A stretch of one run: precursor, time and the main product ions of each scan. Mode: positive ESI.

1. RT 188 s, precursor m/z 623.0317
289.9294 | 6; 331.9430 | 10; 351.9512 | 7; 393.9624 | 20; 413.9695 | 12; 415.9653 | 11; 455.9832 | 17; 457.9788 | 6; 475.9880 | 19; 477.9850 | 34; 540.0034 | 83; 541.0061 | 8; 558.0148 | 31; 623.0314 | 100.

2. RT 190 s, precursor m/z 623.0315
289.9298 | 6; 331.9424 | 12; 351.9498 | 8; 353.9458 | 6; 393.9631 | 22; 413.9698 | 15; 415.9653 | 12; 455.9819 | 18; 475.9901 | 20; 477.9852 | 35; 540.0037 | 92; 541.0078 | 11; 558.0155 | 29; 623.0321 | 100.

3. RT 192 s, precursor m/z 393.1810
121.0726 | 7; 122.0296 | 8; 131.0556 | 6; 133.0714 | 10; 137.0319 | 8; 147.0903 | 9; 148.9985 | 8; 171.0923 | 7; 191.0873 | 7; 197.0203 | 6; 270.0805 | 6; 333.1582 | 7; 391.2057 | 13; 393.1821 | 100.

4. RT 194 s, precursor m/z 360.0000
123.0870 | 6; 143.0636 | 10; 183.0941 | 5; 202.0848 | 9; 209.0788 | 6; 211.0931 | 5; 216.0999 | 6; 217.0662 | 19; 224.0998 | 11; 251.1274 | 25; 297.1355 | 100; 298.1382 | 18; 343.1440 | 18; 344.1500 | 8.

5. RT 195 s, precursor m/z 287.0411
120.9986 | 8; 136.9955 | 1; 152.9913 | 12; 157.0423 | 2; 164.9941 | 7; 171.0226 | 2; 185.0357 | 2; 213.0335 | 5; 231.0463 | 3; 241.0302 | 2; 242.0410 | 2; 258.0363 | 6; 259.0437 | 3; 287.0412 | 100.

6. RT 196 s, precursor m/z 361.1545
131.0571 | 8; 195.0597 | 12; 203.0506 | 11; 209.0757 | 15; 217.0668 | 27; 223.0926 | 16; 224.0998 | 22; 229.0710 | 10; 251.1277 | 42; 252.1302 | 11; 255.0887 | 8; 279.1242 | 15; 297.1346 | 100; 298.1395 | 14.

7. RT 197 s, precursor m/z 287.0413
93.0353 | 4; 107.0520 | 6; 120.9989 | 7; 147.0930 | 5; 152.9909 | 21; 157.0413 | 4; 183.0054 | 5; 258.0345 | 6; 287.0413 | 100.

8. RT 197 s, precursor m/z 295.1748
107.0179 | 7; 119.0534 | 4; 121.0693 | 6; 133.0727 | 6; 145.0725 | 8; 150.0739 | 4; 159.0912 | 5; 161.0733 | 4; 181.0583 | 5; 217.0474 | 5; 235.1134 | 6; 293.1239 | 12; 293.1601 | 6; 295.1741 | 100.

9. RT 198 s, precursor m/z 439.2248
105.0382 | 2; 169.0227 | 2; 185.0177 | 2; 203.0284 | 2; 259.1510 | 5; 260.1550 | 1; 261.1680 | 2; 277.1618 | 3; 369.1769 | 12; 370.1811 | 3; 437.1691 | 2; 437.2065 | 4; 437.2380 | 2; 439.2242 | 100.

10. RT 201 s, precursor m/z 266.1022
135.0518 | 7; 179.0605 | 7; 190.0557 | 21; 191.0635 | 86; 192.0681 | 15; 203.0651 | 14; 204.0692 | 7; 207.0593 | 9; 219.0621 | 48; 220.0653 | 12; 221.0736 | 11; 229.0539 | 7; 249.0749 | 100; 250.0778 | 9.

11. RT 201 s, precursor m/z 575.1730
157.0730 | 6; 192.0442 | 6; 253.1299 | 6; 281.0644 | 8; 284.0733 | 5; 309.1546 | 7; 311.1749 | 6; 317.0717 | 35; 365.1089 | 18; 366.1158 | 7; 377.1479 | 6; 572.0218 | 6; 573.2878 | 14; 575.1732 | 100.

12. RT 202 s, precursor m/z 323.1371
91.0190 | 23; 105.0381 | 29; 128.0323 | 28; 129.0408 | 32; 131.0566 | 100; 141.0423 | 20; 142.0501 | 29; 143.0580 | 36; 145.0742 | 23; 155.0599 | 22; 156.0685 | 21; 157.0745 | 24; 159.0548 | 45; 171.0931 | 29.

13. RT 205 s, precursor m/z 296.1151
178.0555 | 9; 206.0544 | 11; 219.0618 | 8; 221.0766 | 66; 222.0800 | 11; 223.0929 | 7; 233.0775 | 6; 234.0513 | 11; 236.0663 | 9; 249.0747 | 55; 250.0791 | 7; 264.0612 | 8; 279.0872 | 100; 280.0918 | 22.

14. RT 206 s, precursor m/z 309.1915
93.0346 | 6; 123.0504 | 7; 133.0737 | 7; 143.0608 | 6; 145.0745 | 10; 149.0361 | 6; 157.0753 | 11; 234.0827 | 7; 249.0729 | 8; 250.0802 | 11; 279.0919 | 11; 291.1748 | 6; 293.1500 | 7; 309.1921 | 100.

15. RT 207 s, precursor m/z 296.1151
190.0550 | 9; 206.0527 | 14; 208.0730 | 9; 219.0589 | 9; 221.0782 | 75; 222.0810 | 10; 223.0905 | 8; 234.0531 | 11; 249.0754 | 53; 250.0805 | 10; 262.0788 | 9; 264.0584 | 7; 279.0877 | 100; 280.0912 | 21.

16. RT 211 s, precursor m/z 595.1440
91.0193 | 2; 119.0190 | 8; 127.0114 | 1; 147.0174 | 100; 148.0208 | 14; 149.0214 | 2; 165.0312 | 2; 287.0414 | 62; 288.0456 | 12; 291.0715 | 2; 309.0872 | 2; 495.3075 | 2; 557.3066 | 3; 593.2982 | 1.

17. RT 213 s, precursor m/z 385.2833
83.0494 | 4; 131.0571 | 6; 142.0541 | 4; 145.0400 | 5; 145.0746 | 6; 147.0179 | 8; 149.1073 | 5; 162.0409 | 8; 175.1240 | 5; 226.0612 | 5; 337.0593 | 7; 383.1964 | 7; 383.2666 | 14; 385.2854 | 100.

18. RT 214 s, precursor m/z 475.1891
105.0369 | 5; 107.0531 | 4; 111.0495 | 4; 131.0561 | 4; 143.0593 | 4; 189.0319 | 5; 191.0891 | 4; 205.0264 | 64; 206.0310 | 6; 209.0947 | 4; 266.0581 | 16; 267.0695 | 12; 473.2086 | 4; 475.1898 | 100.

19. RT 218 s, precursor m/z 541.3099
133.0747 | 4; 137.0311 | 4; 147.9795 | 5; 181.0263 | 6; 209.0615 | 12; 209.0971 | 13; 332.1005 | 5; 413.2599 | 4; 484.2531 | 6; 485.2460 | 3; 502.2618 | 7; 538.2990 | 3; 539.2989 | 23; 541.3122 | 100.

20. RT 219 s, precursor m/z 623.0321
289.9298 | 7; 331.9430 | 11; 351.9505 | 9; 393.9639 | 22; 413.9701 | 12; 415.9658 | 12; 455.9820 | 18; 457.9787 | 6; 475.9890 | 24; 477.9853 | 36; 540.0032 | 85; 541.0066 | 9; 558.0150 | 30; 623.0312 | 100.

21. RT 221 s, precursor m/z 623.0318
289.9285 | 6; 331.9421 | 12; 351.9504 | 8; 393.9633 | 21; 413.9700 | 14; 415.9654 | 13; 455.9815 | 17; 457.9783 | 6; 475.9895 | 19; 477.9849 | 34; 540.0036 | 89; 541.0063 | 9; 558.0146 | 29; 623.0322 | 100.

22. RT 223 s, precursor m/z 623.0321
289.9304 | 7; 331.9431 | 10; 351.9500 | 7; 393.9632 | 20; 413.9702 | 12; 415.9653 | 11; 455.9827 | 18; 457.9792 | 5; 475.9893 | 18; 477.9856 | 34; 540.0047 | 86; 541.0062 | 10; 558.0151 | 29; 623.0319 | 100.

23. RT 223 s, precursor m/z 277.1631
91.0182 | 9; 93.0366 | 9; 95.0523 | 12; 131.0582 | 15; 133.0739 | 13; 169.0739 | 9; 191.0662 | 10; 193.0633 | 9; 203.0492 | 11; 220.0542 | 12; 248.0549 | 15; 277.1610 | 100.

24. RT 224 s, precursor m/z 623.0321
289.9301 | 7; 290.9131 | 5; 331.9426 | 13; 351.9505 | 8; 393.9627 | 22; 413.9704 | 14; 415.9661 | 12; 455.9822 | 19; 475.9901 | 20; 477.9853 | 37; 540.0042 | 95; 541.0075 | 9; 558.0148 | 30; 623.0315 | 100.

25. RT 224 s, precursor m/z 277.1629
83.0493 | 16; 91.0207 | 16; 107.0526 | 16; 121.0704 | 15; 131.0564 | 26; 159.0884 | 22; 188.9984 | 16; 192.0612 | 15; 220.0557 | 17; 248.0587 | 33; 250.0296 | 14; 277.1641 | 100.

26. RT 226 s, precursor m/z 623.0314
289.9294 | 7; 331.9421 | 11; 351.9504 | 8; 393.9635 | 20; 413.9702 | 12; 415.9656 | 12; 455.9827 | 18; 457.9770 | 5; 475.9898 | 22; 477.9850 | 35; 540.0040 | 84; 541.0066 | 10; 558.0150 | 29; 623.0320 | 100.

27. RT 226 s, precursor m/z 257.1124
169.0660 | 29; 186.0915 | 40; 199.0669 | 31; 200.0737 | 69; 201.1194 | 40; 213.0437 | 39; 213.0822 | 55; 214.0887 | 48; 227.0636 | 52; 228.0715 | 53; 229.0793 | 39; 229.1155 | 98; 241.0803 | 100; 242.0875 | 76.

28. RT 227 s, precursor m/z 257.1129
186.0939 | 47; 197.0612 | 30; 199.0655 | 64; 200.0733 | 81; 201.1188 | 58; 213.0483 | 38; 213.0829 | 76; 214.0894 | 47; 227.0630 | 67; 228.0726 | 35; 229.0797 | 30; 229.1144 | 70; 241.0793 | 100; 242.0876 | 82.

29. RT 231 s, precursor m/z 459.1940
95.0534 | 5; 119.0560 | 5; 123.0486 | 6; 135.0531 | 5; 147.0908 | 5; 189.0306 | 18; 190.0363 | 5; 205.0266 | 38; 211.1318 | 5; 235.0399 | 5; 250.0638 | 44; 251.0696 | 12; 287.0418 | 6; 459.1927 | 100.

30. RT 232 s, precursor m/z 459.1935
97.0304 | 4; 107.0531 | 5; 133.0736 | 5; 169.0792 | 4; 175.1234 | 5; 189.0291 | 6; 205.0263 | 82; 206.0300 | 10; 231.0818 | 6; 250.0643 | 15; 251.0669 | 6; 457.2284 | 4; 457.2910 | 4; 459.1933 | 100.

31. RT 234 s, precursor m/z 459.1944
109.0687 | 5; 119.0552 | 5; 133.0740 | 5; 145.0744 | 5; 147.0893 | 6; 159.0911 | 8; 175.0909 | 5; 189.0309 | 5; 205.0277 | 68; 206.0311 | 5; 250.0641 | 15; 251.0720 | 5; 444.1661 | 5; 459.1941 | 100.

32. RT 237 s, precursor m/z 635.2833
201.1052 | 1; 225.1064 | 7; 226.1101 | 1; 269.0998 | 45; 270.1030 | 7; 329.1247 | 100; 330.1277 | 19; 331.1322 | 4; 347.1363 | 19; 348.1405 | 4.

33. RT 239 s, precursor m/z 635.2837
143.0584 | 1; 225.1060 | 8; 226.1106 | 1; 269.0999 | 49; 270.1035 | 8; 271.1057 | 1; 329.1247 | 100; 330.1283 | 21; 331.1313 | 2; 333.1942 | 3; 347.1365 | 23; 348.1410 | 3.

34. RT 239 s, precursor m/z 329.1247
143.0592 | 30; 145.0370 | 21; 159.0546 | 22; 161.0712 | 15; 171.0576 | 32; 188.0621 | 13; 203.0861 | 100; 204.0910 | 10; 215.0894 | 22; 227.1253 | 14; 229.1051 | 16; 267.1593 | 13; 269.1004 | 31; 329.1259 | 22.

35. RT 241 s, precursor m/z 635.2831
201.1069 | 4; 209.0962 | 2; 225.1070 | 9; 269.0998 | 35; 270.1037 | 4; 329.1248 | 100; 330.1277 | 21; 331.1388 | 13; 331.1787 | 4; 333.1927 | 19; 347.1375 | 23; 348.1422 | 7; 349.1538 | 3; 633.3523 | 3.

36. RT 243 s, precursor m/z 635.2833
209.0992 | 3; 225.1073 | 16; 226.1087 | 2; 269.0991 | 26; 270.1028 | 5; 329.1247 | 100; 330.1286 | 21; 331.1382 | 13; 331.1747 | 5; 333.1550 | 3; 333.1917 | 3; 347.1372 | 30; 348.1382 | 4; 633.3609 | 4.

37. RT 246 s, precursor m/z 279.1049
91.0203 | 3; 95.0519 | 2; 122.9710 | 2; 129.0402 | 3; 154.0512 | 3; 171.0116 | 3; 173.0275 | 16; 174.0323 | 3; 201.0258 | 100; 202.0296 | 12; 219.0377 | 77; 220.0412 | 8; 221.0468 | 2; 277.1282 | 1.

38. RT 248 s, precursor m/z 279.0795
93.0351 | 2; 105.0375 | 2; 129.0402 | 3; 132.9934 | 2; 145.0733 | 3; 171.0099 | 3; 173.0283 | 12; 174.0311 | 2; 183.0165 | 3; 201.0260 | 100; 202.0284 | 15; 219.0382 | 72; 220.0415 | 6; 279.0789 | 99.

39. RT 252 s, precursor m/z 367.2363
107.0520 | 5; 161.1054 | 5; 207.0784 | 23; 284.2794 | 4; 365.1861 | 6; 367.2372 | 100.

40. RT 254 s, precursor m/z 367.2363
81.0329 | 6; 105.0358 | 8; 109.0689 | 6; 118.0067 | 6; 157.0749 | 5; 179.0446 | 6; 207.0779 | 36; 245.0546 | 6; 263.0630 | 9; 275.1238 | 5; 365.1842 | 6; 365.2216 | 8; 367.2362 | 100.

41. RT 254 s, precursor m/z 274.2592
70.0268 | 3; 88.0407 | 9; 102.0580 | 4; 105.0380 | 1; 106.0541 | 9; 119.0540 | 1; 131.0575 | 1; 212.2175 | 2; 215.1001 | 1; 230.2296 | 3; 231.2309 | 1; 256.2481 | 17; 257.2522 | 3; 274.2597 | 100.

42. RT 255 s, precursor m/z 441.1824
109.0711 | 3; 121.0706 | 3; 133.0739 | 3; 189.0298 | 4; 202.0403 | 3; 217.0283 | 7; 229.0623 | 4; 231.0763 | 3; 232.0526 | 100; 233.0555 | 20; 234.0640 | 3; 250.0630 | 5; 281.1231 | 4; 441.1824 | 50.

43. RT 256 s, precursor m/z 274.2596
70.0275 | 2; 88.0400 | 8; 91.0191 | 2; 102.0582 | 4; 106.0536 | 12; 119.0537 | 2; 145.0753 | 2; 171.0934 | 1; 212.2169 | 3; 230.2283 | 4; 256.2467 | 16; 257.2492 | 3; 272.2220 | 1; 274.2587 | 100.

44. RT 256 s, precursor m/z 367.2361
163.0521 | 6; 247.0699 | 5; 365.1815 | 11; 365.2138 | 6; 367.2357 | 100.

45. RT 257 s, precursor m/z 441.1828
119.0542 | 3; 121.0725 | 3; 129.0409 | 3; 189.0285 | 3; 209.0968 | 5; 217.0275 | 6; 217.0650 | 4; 229.0639 | 5; 232.0531 | 100; 233.0563 | 16; 234.0649 | 4; 281.1204 | 6; 426.1549 | 3; 441.1825 | 37.

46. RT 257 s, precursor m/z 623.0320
289.9302 | 6; 331.9422 | 11; 351.9497 | 8; 393.9633 | 19; 413.9709 | 12; 415.9661 | 12; 455.9821 | 18; 457.9775 | 5; 475.9901 | 20; 477.9852 | 35; 540.0042 | 85; 541.0053 | 9; 558.0154 | 28; 623.0314 | 100.

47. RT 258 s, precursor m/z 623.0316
289.9289 | 7; 331.9420 | 11; 351.9512 | 7; 393.9630 | 20; 413.9703 | 13; 415.9666 | 12; 455.9822 | 17; 457.9786 | 6; 475.9890 | 22; 477.9853 | 35; 540.0043 | 88; 541.0064 | 10; 558.0161 | 30; 623.0322 | 100.

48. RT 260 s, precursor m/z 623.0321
289.9298 | 5; 331.9437 | 8; 351.9519 | 6; 393.9631 | 17; 413.9705 | 14; 415.9666 | 11; 455.9829 | 18; 457.9784 | 5; 475.9894 | 17; 477.9855 | 33; 540.0040 | 79; 541.0073 | 9; 558.0148 | 29; 623.0323 | 100.

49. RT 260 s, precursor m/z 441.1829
121.0717 | 7; 123.0877 | 9; 131.0551 | 10; 147.0172 | 46; 147.0896 | 8; 159.0941 | 10; 161.0733 | 7; 173.0767 | 7; 189.0303 | 8; 209.0957 | 11; 231.0797 | 9; 232.0535 | 100; 233.0593 | 17; 441.1833 | 86.

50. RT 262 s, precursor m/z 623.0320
289.9298 | 6; 331.9426 | 11; 351.9499 | 8; 393.9618 | 22; 413.9701 | 13; 415.9649 | 12; 455.9819 | 20; 457.9794 | 6; 475.9888 | 21; 477.9849 | 35; 540.0035 | 86; 541.0051 | 10; 558.0137 | 27; 623.0315 | 100.

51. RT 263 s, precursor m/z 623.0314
289.9305 | 8; 331.9437 | 12; 351.9487 | 8; 393.9632 | 23; 413.9692 | 14; 415.9663 | 12; 455.9832 | 20; 457.9787 | 6; 475.9892 | 21; 477.9854 | 37; 540.0042 | 93; 541.0067 | 11; 558.0151 | 31; 623.0317 | 100.

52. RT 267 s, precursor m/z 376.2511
126.0255 | 3; 208.1247 | 6; 209.1086 | 20; 210.1107 | 3; 218.1094 | 10; 219.0924 | 3; 275.1611 | 12; 276.1662 | 3; 292.1885 | 34; 293.1744 | 18; 302.1734 | 31; 303.1762 | 5; 358.2415 | 3; 376.2504 | 100.

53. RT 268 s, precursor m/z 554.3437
104.0747 | 13; 124.9717 | 3; 184.0509 | 100; 185.0535 | 7; 222.0725 | 3; 256.0786 | 5; 299.1013 | 2; 312.1086 | 4; 406.1946 | 3; 424.2030 | 17; 425.2054 | 5; 511.3365 | 8; 520.3377 | 5; 554.3422 | 6.

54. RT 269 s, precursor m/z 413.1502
119.0545 | 15; 133.0729 | 6; 135.0516 | 8; 178.0735 | 10; 181.0621 | 16; 189.0303 | 18; 194.0723 | 9; 205.0287 | 12; 209.0972 | 33; 210.0989 | 6; 216.0540 | 7; 231.0804 | 8; 398.1267 | 11; 413.1503 | 100.

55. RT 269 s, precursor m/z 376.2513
126.0264 | 3; 145.0749 | 3; 208.1247 | 9; 209.1108 | 20; 210.1064 | 4; 218.1122 | 4; 219.0947 | 4; 275.1664 | 10; 292.1880 | 34; 293.1783 | 13; 302.1732 | 27; 303.1800 | 5; 358.2374 | 6; 376.2515 | 100.

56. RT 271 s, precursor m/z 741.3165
147.0175 | 4; 271.1544 | 3; 347.2112 | 3; 349.1881 | 7; 353.1915 | 3; 413.1510 | 11; 414.1548 | 5; 519.2408 | 4; 579.2573 | 12; 591.2531 | 3; 607.2555 | 3; 681.2924 | 9; 682.2959 | 3; 741.3154 | 100.

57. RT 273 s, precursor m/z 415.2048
91.0194 | 4; 107.0530 | 9; 119.0285 | 2; 119.0552 | 100; 120.0582 | 12; 133.0359 | 3; 135.0522 | 17; 168.0544 | 2; 178.0749 | 7; 179.0808 | 2; 181.0634 | 6; 194.0711 | 5; 209.0602 | 4; 209.0972 | 24.

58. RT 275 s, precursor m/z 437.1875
95.0515 | 1; 121.0367 | 1; 145.0751 | 1; 149.0679 | 1; 178.0750 | 4; 179.0830 | 1; 181.0638 | 3; 194.0728 | 3; 209.0974 | 10; 210.0988 | 2; 230.0372 | 1; 251.0741 | 1; 303.1066 | 3; 437.1865 | 100.

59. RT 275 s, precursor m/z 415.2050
91.0193 | 6; 107.0523 | 11; 108.0576 | 2; 119.0552 | 100; 120.0584 | 9; 133.0370 | 4; 135.0514 | 15; 136.0545 | 3; 168.0520 | 2; 178.0758 | 6; 181.0624 | 8; 194.0727 | 5; 209.0616 | 3; 209.0976 | 21.

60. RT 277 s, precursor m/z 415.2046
91.0193 | 9; 105.0380 | 7; 107.0535 | 15; 108.0547 | 7; 119.0547 | 100; 120.0596 | 9; 130.0251 | 7; 133.0733 | 14; 135.0531 | 9; 181.0658 | 11; 209.0948 | 15; 210.0992 | 6; 315.1464 | 6; 413.2386 | 6.

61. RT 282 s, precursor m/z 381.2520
107.0528 | 6; 109.0317 | 6; 267.0769 | 5; 379.2022 | 18; 381.2509 | 100.

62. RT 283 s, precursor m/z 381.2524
121.0384 | 2; 145.0754 | 3; 209.0969 | 2; 221.0932 | 6; 379.1962 | 4; 381.2516 | 100.

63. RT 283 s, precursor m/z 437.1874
121.0706 | 5; 131.0563 | 4; 133.0714 | 5; 161.1096 | 6; 181.0645 | 5; 189.1427 | 4; 193.0600 | 7; 203.1588 | 7; 205.1763 | 4; 209.0963 | 13; 281.0860 | 5; 303.1100 | 13; 435.2579 | 6; 437.1872 | 100.

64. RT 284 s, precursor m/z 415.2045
91.0198 | 4; 95.0534 | 1; 104.0297 | 1; 107.0536 | 11; 117.0354 | 2; 119.0550 | 100; 120.0594 | 6; 123.0850 | 1; 133.0365 | 6; 135.0514 | 15; 136.0573 | 2; 178.0739 | 2; 194.0710 | 1; 209.0973 | 3.

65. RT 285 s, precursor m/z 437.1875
107.0536 | 7; 133.0733 | 13; 135.0884 | 10; 149.1049 | 9; 173.1103 | 5; 189.1422 | 8; 194.0715 | 6; 203.1628 | 10; 209.0975 | 15; 213.1425 | 5; 281.0855 | 17; 295.1367 | 6; 303.1072 | 7; 437.1866 | 100.

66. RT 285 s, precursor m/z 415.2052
81.0334 | 3; 83.0489 | 3; 91.0203 | 3; 107.0537 | 13; 108.0542 | 3; 119.0555 | 100; 120.0586 | 9; 133.0356 | 8; 133.0710 | 3; 135.0522 | 17; 144.1136 | 3; 178.0728 | 3; 181.0626 | 3; 209.0951 | 8.

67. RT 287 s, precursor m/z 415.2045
105.0379 | 6; 107.0533 | 8; 119.0552 | 100; 120.0581 | 18; 133.0362 | 81; 133.0745 | 6; 134.0399 | 10; 135.0519 | 17; 145.0719 | 5; 157.0774 | 6; 165.0673 | 5; 191.1569 | 5; 194.0706 | 6; 209.0978 | 20.

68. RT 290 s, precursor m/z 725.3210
173.1077 | 3; 184.0508 | 6; 227.0926 | 3; 337.2243 | 2; 381.2563 | 5; 411.1658 | 2; 425.1507 | 2; 437.1840 | 2; 455.2013 | 2; 519.2408 | 4; 579.2556 | 3; 665.3075 | 3; 723.4001 | 2; 725.3190 | 100.

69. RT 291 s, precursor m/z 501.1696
189.0320 | 5; 205.0651 | 5; 208.0140 | 11; 216.0568 | 100; 217.0606 | 13; 233.0592 | 9; 249.0555 | 21; 264.0779 | 7; 457.1803 | 6; 498.3650 | 10; 499.2299 | 6; 499.2751 | 7; 499.3663 | 10; 501.1681 | 14.

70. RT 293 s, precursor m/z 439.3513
95.0518 | 12; 107.0535 | 11; 133.0723 | 14; 135.0894 | 15; 147.0903 | 16; 149.1052 | 11; 161.1080 | 13; 189.1416 | 41; 191.1577 | 38; 203.1588 | 100; 204.1622 | 25; 205.1740 | 11; 249.1672 | 11; 437.1861 | 28.

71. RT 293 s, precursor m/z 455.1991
107.0537 | 15; 147.0882 | 15; 161.1087 | 20; 163.1240 | 27; 176.0223 | 20; 203.0476 | 21; 203.1575 | 28; 215.0483 | 100; 216.0548 | 43; 217.0629 | 15; 246.0692 | 81; 247.0741 | 16; 411.3525 | 25; 455.1997 | 93.

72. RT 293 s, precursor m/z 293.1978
81.0342 | 4; 91.0192 | 4; 93.0358 | 11; 95.0131 | 6; 105.0377 | 6; 107.0181 | 4; 107.0536 | 5; 109.0360 | 4; 119.0563 | 4; 121.0341 | 7; 131.0572 | 4; 151.0861 | 9; 159.0916 | 4; 293.1978 | 100.

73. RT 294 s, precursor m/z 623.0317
289.9298 | 7; 331.9424 | 9; 351.9503 | 8; 393.9624 | 20; 413.9705 | 12; 415.9653 | 12; 455.9836 | 17; 457.9793 | 6; 475.9894 | 20; 477.9846 | 34; 540.0041 | 83; 541.0055 | 11; 558.0152 | 28; 623.0321 | 100.

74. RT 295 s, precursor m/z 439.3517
107.0518 | 11; 121.0717 | 16; 133.0727 | 18; 135.0882 | 15; 147.0907 | 20; 149.1062 | 11; 161.1053 | 14; 189.1425 | 50; 191.1583 | 48; 201.1442 | 12; 203.1587 | 100; 204.1620 | 15; 249.1678 | 17; 437.1852 | 21.

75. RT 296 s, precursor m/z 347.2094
119.0569 | 5; 156.0127 | 6; 331.2063 | 5; 347.2078 | 100.

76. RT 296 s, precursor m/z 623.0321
289.9285 | 5; 331.9434 | 9; 351.9508 | 7; 393.9619 | 17; 413.9701 | 12; 415.9667 | 11; 455.9825 | 16; 457.9796 | 6; 475.9882 | 18; 477.9847 | 34; 540.0035 | 82; 541.0068 | 10; 558.0147 | 29; 623.0314 | 100.

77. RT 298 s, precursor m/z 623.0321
289.9296 | 8; 331.9424 | 11; 351.9508 | 9; 393.9633 | 20; 413.9706 | 14; 415.9658 | 11; 455.9814 | 20; 457.9776 | 7; 475.9898 | 19; 477.9843 | 37; 540.0038 | 87; 541.0052 | 9; 558.0149 | 29; 623.0319 | 100.

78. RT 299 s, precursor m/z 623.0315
289.9305 | 6; 331.9428 | 11; 351.9505 | 9; 393.9633 | 21; 413.9701 | 13; 415.9662 | 13; 455.9829 | 19; 457.9789 | 6; 475.9883 | 21; 477.9856 | 36; 540.0039 | 93; 541.0068 | 12; 558.0148 | 32; 623.0316 | 100.

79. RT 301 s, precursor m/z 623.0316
289.9292 | 7; 331.9422 | 14; 351.9502 | 8; 393.9629 | 24; 413.9702 | 16; 415.9662 | 13; 455.9830 | 20; 457.9776 | 6; 475.9893 | 21; 477.9850 | 35; 540.0043 | 89; 541.0053 | 9; 558.0147 | 32; 623.0320 | 100.

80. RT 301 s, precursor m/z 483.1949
105.0379 | 10; 118.0110 | 5; 123.0867 | 4; 133.0369 | 11; 150.0425 | 5; 151.0461 | 5; 161.0359 | 6; 165.0669 | 18; 193.0639 | 100; 194.0667 | 12; 208.0890 | 12; 209.0956 | 4; 313.2596 | 15; 481.3298 | 4.

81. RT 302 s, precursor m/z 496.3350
86.0601 | 5; 104.0749 | 18; 123.0869 | 2; 124.9701 | 5; 165.0669 | 3; 184.0508 | 100; 185.0558 | 7; 193.0679 | 3; 216.0587 | 4; 313.2613 | 5; 478.3271 | 4; 493.3212 | 4; 494.3172 | 3; 496.3358 | 19.

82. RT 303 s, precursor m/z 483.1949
105.0369 | 7; 109.0696 | 10; 133.0361 | 15; 133.0723 | 7; 150.0404 | 12; 165.0667 | 25; 193.0642 | 100; 194.0665 | 17; 208.0905 | 7; 238.0496 | 8; 313.2609 | 31; 339.2780 | 7; 481.2700 | 9; 481.3227 | 17.

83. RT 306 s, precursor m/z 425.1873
173.0334 | 2; 176.0210 | 10; 189.0300 | 2; 201.0314 | 11; 202.0357 | 1; 203.0476 | 10; 209.0974 | 2; 213.0690 | 4; 216.0562 | 100; 217.0618 | 20; 218.0651 | 2; 231.0820 | 4; 234.0676 | 4; 425.1866 | 45.

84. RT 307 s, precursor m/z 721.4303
203.0481 | 3; 209.0968 | 9; 216.0565 | 12; 217.0624 | 3; 317.1967 | 17; 318.2005 | 5; 318.2239 | 3; 319.2120 | 10; 320.2146 | 2; 321.2258 | 5; 425.1865 | 100; 426.1911 | 29; 427.1947 | 5; 443.1975 | 3.

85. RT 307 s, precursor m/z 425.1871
176.0208 | 9; 189.0298 | 3; 201.0313 | 12; 202.0356 | 2; 203.0469 | 11; 204.0529 | 2; 209.0970 | 2; 213.0686 | 3; 216.0563 | 100; 217.0614 | 20; 218.0648 | 2; 231.0808 | 3; 234.0679 | 3; 425.1870 | 40.

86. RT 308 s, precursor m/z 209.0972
107.0169 | 52; 119.0187 | 54; 135.0521 | 56; 147.0172 | 77; 147.0537 | 44; 148.0247 | 46; 151.0493 | 93; 153.0286 | 59; 163.0504 | 100; 165.0301 | 41; 178.0756 | 80; 179.0472 | 98; 181.0631 | 81; 194.0723 | 57.

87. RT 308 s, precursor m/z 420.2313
162.0428 | 3; 163.0511 | 3; 166.0370 | 3; 168.0535 | 9; 177.0678 | 3; 178.0754 | 16; 179.0469 | 4; 181.0632 | 25; 182.0670 | 3; 194.0729 | 22; 195.0763 | 3; 209.0972 | 100; 210.1007 | 13; 216.0567 | 4.

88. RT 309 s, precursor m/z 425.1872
173.0341 | 2; 176.0211 | 10; 189.0301 | 2; 201.0319 | 12; 203.0481 | 11; 204.0525 | 2; 209.0966 | 2; 213.0688 | 4; 216.0563 | 100; 217.0616 | 19; 218.0652 | 2; 231.0805 | 3; 234.0681 | 4; 425.1868 | 43.

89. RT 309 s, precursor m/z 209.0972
107.0168 | 51; 119.0189 | 52; 121.0345 | 39; 135.0518 | 51; 147.0175 | 68; 147.0537 | 37; 148.0252 | 41; 151.0492 | 93; 153.0286 | 52; 163.0506 | 100; 178.0756 | 71; 179.0473 | 87; 181.0634 | 73; 194.0721 | 51.

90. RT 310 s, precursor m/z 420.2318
151.0489 | 3; 162.0422 | 4; 166.0379 | 4; 168.0541 | 10; 177.0681 | 4; 178.0759 | 17; 179.0474 | 4; 179.0802 | 4; 181.0632 | 24; 182.0664 | 3; 194.0721 | 25; 209.0972 | 100; 210.1003 | 13; 216.0560 | 5.

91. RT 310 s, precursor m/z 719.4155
176.0210 | 1; 203.0468 | 2; 209.0972 | 5; 216.0560 | 10; 217.0643 | 3; 231.0820 | 2; 315.1797 | 3; 317.1968 | 27; 318.2013 | 6; 319.2109 | 4; 425.1870 | 100; 426.1907 | 26; 427.1927 | 4; 443.1979 | 3.

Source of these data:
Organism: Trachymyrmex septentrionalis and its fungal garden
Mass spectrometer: impact HD
Run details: extract: dichloromethane:methanol 2:1; latitude and longitude as deposited: 35.86 N, 78.76 W; material: fungus garden
Study: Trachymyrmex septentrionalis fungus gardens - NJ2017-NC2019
